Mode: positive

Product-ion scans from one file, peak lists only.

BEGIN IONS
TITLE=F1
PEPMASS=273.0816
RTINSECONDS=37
273.0818 999
END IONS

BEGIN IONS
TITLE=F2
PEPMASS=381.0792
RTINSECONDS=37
381.0795 999
END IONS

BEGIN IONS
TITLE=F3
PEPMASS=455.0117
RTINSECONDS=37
455.0119 999
END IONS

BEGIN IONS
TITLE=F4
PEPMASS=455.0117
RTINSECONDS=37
112.8959 999
END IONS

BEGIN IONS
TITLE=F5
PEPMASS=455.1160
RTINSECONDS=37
455.1162 999
END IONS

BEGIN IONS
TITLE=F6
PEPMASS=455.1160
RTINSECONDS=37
112.8961 679
455.1168 999
END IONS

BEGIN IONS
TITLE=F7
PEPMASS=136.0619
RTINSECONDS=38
136.0619 999
END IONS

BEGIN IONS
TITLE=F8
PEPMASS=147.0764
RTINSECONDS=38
147.0764 999
END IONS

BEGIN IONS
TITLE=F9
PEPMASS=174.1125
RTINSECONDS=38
174.1125 999
END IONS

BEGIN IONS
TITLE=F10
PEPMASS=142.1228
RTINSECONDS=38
142.1227 999
END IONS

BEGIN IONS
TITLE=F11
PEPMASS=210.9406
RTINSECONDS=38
51.5574 245
60.2478 211
73.4047 451
96.8357 729
103.2341 215
134.0576 227
155.2344 234
184.2503 225
187.3966 227
210.9408 999
END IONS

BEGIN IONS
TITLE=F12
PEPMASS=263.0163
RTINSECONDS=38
263.0162 999
END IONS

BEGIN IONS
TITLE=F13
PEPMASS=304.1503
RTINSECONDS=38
304.1501 999
END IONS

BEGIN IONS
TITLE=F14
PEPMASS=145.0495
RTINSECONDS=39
145.0495 999
END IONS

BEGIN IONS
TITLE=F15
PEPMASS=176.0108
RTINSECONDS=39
176.0108 999
END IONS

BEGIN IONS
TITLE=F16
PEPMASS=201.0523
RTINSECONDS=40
201.0524 999
END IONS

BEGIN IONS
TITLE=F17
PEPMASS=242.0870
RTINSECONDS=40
238.0918 104
242.0871 999
END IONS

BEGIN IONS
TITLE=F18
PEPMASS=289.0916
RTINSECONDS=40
289.0919 999
END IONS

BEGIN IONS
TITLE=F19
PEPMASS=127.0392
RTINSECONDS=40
127.0393 999
END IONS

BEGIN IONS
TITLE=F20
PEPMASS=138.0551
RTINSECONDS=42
138.0550 999
END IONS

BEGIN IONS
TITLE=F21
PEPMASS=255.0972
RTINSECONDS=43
255.0970 999
END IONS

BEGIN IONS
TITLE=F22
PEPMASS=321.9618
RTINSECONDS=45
319.9674 65
321.9618 999
END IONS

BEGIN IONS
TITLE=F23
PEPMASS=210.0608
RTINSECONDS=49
206.0660 9
210.0607 999
END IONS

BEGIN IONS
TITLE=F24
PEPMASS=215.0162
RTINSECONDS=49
215.0162 999
END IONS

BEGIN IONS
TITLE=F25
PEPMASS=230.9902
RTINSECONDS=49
230.9902 999
END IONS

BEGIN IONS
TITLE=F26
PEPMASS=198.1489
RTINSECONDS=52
198.1488 999
END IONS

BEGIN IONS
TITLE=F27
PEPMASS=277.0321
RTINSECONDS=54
277.0319 999
END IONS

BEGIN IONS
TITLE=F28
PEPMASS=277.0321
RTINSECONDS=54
54.2863 197
73.7447 232
81.8512 182
96.8345 612
110.6626 215
121.7729 238
217.0484 219
277.0324 999
END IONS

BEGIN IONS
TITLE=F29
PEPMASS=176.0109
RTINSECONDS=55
176.0109 999
END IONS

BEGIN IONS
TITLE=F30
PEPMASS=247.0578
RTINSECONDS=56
247.0577 999
END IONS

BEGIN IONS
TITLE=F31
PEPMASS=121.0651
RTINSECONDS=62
121.0651 999
END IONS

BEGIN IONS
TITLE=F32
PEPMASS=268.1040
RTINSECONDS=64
268.1041 999
END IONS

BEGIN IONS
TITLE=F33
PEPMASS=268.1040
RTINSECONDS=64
136.0619 999
268.1040 130
END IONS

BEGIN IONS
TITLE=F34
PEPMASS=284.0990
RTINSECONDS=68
284.0989 999
END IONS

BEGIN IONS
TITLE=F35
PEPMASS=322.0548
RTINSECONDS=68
322.0548 999
END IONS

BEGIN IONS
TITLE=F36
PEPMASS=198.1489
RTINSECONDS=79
198.1488 999
END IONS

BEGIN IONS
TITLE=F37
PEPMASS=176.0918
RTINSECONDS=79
176.0918 999
END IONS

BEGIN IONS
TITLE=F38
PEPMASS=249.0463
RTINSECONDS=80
249.0460 999
END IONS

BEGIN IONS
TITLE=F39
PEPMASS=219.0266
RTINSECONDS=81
219.0266 999
END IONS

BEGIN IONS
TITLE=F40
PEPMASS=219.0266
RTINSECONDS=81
73.7413 517
96.8346 689
104.6796 310
109.9363 289
117.2423 299
194.0956 281
219.0267 999
END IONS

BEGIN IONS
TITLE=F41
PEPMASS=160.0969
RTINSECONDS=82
156.1021 145
160.0969 999
END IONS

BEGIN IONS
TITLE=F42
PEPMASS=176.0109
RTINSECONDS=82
176.0110 999
END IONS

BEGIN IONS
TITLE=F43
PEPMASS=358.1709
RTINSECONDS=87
358.1709 999
END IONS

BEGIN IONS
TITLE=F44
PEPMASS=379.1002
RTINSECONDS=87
379.1003 999
END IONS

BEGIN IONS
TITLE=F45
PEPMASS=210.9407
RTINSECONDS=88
210.9406 999
END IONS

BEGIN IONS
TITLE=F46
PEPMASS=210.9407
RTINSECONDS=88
74.0383 999
187.9181 962
197.8835 779
210.9412 968
END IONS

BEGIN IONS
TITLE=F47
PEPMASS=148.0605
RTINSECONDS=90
144.0654 37
148.0605 999
END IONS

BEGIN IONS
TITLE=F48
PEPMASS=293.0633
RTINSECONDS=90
293.0633 999
END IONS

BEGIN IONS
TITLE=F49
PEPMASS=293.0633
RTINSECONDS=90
60.3483 78
74.1149 98
92.6363 80
93.6759 73
96.8343 188
124.6824 91
268.9215 91
293.0633 999
END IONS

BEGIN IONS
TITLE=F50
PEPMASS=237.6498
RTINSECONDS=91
237.6498 999
END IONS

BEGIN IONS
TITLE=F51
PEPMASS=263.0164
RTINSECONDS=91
263.0163 999
END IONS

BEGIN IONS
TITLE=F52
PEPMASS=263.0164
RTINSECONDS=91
74.1161 507
84.1457 501
96.8361 999
131.2050 486
137.7329 494
END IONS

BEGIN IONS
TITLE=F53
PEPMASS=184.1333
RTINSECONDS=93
184.1334 999
END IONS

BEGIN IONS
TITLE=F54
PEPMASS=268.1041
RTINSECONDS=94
268.1042 999
END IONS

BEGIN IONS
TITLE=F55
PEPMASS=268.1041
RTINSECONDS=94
136.0619 999
268.1040 181
END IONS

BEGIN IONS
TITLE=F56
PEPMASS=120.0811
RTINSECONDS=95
120.0811 999
END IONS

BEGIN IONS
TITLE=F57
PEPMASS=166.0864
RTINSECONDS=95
166.0864 999
END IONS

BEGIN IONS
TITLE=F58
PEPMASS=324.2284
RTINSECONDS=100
324.2282 999
END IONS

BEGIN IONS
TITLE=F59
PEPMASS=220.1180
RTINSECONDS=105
220.1180 999
END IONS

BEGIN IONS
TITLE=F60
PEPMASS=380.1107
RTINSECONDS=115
380.1107 999
END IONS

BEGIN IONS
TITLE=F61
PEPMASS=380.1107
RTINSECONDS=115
61.0307 32
64.1912 36
74.1106 42
84.0420 31
96.8341 50
110.1920 33
139.7264 31
204.2933 45
218.6217 36
380.1108 999
END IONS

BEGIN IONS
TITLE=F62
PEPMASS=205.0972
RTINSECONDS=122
205.0972 999
END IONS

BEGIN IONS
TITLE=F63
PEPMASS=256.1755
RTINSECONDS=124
256.1755 999
END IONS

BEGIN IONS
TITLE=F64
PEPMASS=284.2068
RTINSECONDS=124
284.2068 999
END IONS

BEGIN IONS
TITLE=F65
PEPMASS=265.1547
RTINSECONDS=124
265.1547 999
END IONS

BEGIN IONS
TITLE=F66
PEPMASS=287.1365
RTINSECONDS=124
287.1365 999
END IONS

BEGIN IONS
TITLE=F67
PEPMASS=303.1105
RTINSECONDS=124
303.1105 999
END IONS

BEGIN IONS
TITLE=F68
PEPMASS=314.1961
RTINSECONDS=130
314.1961 999
END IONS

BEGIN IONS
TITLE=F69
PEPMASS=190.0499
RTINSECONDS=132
190.0500 999
END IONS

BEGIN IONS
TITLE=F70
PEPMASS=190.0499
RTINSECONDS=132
162.0550 999
190.0499 827
END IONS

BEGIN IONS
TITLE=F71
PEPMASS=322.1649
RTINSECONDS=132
322.1649 999
END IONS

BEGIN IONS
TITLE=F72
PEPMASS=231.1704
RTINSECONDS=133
231.1703 999
END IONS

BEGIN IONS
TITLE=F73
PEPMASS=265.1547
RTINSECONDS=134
265.1547 999
END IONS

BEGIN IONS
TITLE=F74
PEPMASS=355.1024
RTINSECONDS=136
355.1025 999
END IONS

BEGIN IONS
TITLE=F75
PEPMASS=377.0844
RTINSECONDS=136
377.0844 999
END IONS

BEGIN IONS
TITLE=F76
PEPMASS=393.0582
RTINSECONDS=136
393.0583 999
END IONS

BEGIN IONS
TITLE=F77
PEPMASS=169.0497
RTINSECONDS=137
169.0497 999
END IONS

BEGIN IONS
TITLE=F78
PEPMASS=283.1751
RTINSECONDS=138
283.1752 999
END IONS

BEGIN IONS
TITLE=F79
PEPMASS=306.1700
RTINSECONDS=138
304.1747 10
306.1700 999
END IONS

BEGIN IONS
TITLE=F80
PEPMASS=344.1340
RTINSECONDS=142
344.1342 999
END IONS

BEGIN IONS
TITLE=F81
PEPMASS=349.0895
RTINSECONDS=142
349.0895 999
END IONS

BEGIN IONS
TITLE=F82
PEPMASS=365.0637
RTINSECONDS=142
365.0636 999
END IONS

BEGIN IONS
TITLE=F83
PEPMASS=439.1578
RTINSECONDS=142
439.1579 999
END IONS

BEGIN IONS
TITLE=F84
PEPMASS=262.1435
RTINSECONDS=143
262.1438 999
END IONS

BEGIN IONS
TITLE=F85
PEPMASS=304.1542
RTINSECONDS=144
304.1541 999
END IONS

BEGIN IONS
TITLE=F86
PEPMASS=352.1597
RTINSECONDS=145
352.1597 999
END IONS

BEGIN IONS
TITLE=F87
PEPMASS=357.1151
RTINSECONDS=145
357.1150 999
END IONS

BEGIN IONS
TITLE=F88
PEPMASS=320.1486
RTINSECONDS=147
320.1488 999
END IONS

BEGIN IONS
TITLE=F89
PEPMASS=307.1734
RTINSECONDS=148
306.1698 999
307.1732 190
END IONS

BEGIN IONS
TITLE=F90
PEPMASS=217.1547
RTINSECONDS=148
217.1547 999
END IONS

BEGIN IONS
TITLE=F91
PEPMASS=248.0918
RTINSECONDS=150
248.0918 999
END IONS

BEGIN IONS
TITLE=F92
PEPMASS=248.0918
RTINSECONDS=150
71.0499 832
178.0499 999
248.0917 725
END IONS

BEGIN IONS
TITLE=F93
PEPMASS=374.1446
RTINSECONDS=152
374.1446 999
END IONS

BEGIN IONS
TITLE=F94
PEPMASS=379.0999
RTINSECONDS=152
379.0999 999
END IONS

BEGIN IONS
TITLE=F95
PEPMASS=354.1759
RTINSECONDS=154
354.1760 999
END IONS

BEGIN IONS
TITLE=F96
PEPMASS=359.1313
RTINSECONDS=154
359.1313 999
END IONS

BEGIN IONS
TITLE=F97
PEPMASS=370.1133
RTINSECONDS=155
370.1134 999
END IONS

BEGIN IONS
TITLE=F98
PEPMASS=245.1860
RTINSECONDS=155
245.1860 999
END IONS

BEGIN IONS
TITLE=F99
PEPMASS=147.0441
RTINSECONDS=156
147.0441 999
END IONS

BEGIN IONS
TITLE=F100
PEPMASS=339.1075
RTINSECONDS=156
339.1076 999
END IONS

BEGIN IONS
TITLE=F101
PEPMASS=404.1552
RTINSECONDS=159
404.1552 999
END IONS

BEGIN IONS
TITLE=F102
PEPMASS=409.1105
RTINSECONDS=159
409.1104 999
END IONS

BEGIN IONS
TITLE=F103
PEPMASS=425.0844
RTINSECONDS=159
425.0843 999
END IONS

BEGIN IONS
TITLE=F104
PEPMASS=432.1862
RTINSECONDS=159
432.1863 999
END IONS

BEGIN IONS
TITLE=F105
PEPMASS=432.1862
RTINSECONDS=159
52.6796 537
55.3193 446
57.6566 518
70.7833 425
74.1206 547
96.8354 999
108.5095 471
124.4887 401
180.1117 459
264.9119 519
END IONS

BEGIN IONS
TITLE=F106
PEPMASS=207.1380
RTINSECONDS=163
207.1380 999
END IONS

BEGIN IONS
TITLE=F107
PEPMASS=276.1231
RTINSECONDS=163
276.1231 999
END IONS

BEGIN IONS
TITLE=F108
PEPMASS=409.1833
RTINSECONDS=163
409.1834 999
END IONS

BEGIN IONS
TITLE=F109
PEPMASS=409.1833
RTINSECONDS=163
76.9162 10
203.0526 12
310.0795 10
409.1832 999
END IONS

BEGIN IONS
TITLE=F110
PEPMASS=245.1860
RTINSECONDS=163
245.1860 999
END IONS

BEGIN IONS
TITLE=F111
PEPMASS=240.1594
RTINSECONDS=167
240.1594 999
END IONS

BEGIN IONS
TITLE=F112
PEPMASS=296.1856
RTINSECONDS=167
296.1857 999
END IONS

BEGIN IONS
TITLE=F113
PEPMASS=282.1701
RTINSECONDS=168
282.1700 999
END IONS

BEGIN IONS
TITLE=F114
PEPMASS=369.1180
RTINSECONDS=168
369.1181 999
END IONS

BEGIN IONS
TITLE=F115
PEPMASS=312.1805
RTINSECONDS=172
312.1806 999
END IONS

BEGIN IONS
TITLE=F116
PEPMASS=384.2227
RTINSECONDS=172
384.2229 999
END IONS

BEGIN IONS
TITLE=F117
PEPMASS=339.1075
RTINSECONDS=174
339.1075 999
END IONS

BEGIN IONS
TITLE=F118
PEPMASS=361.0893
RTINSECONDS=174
361.0894 999
END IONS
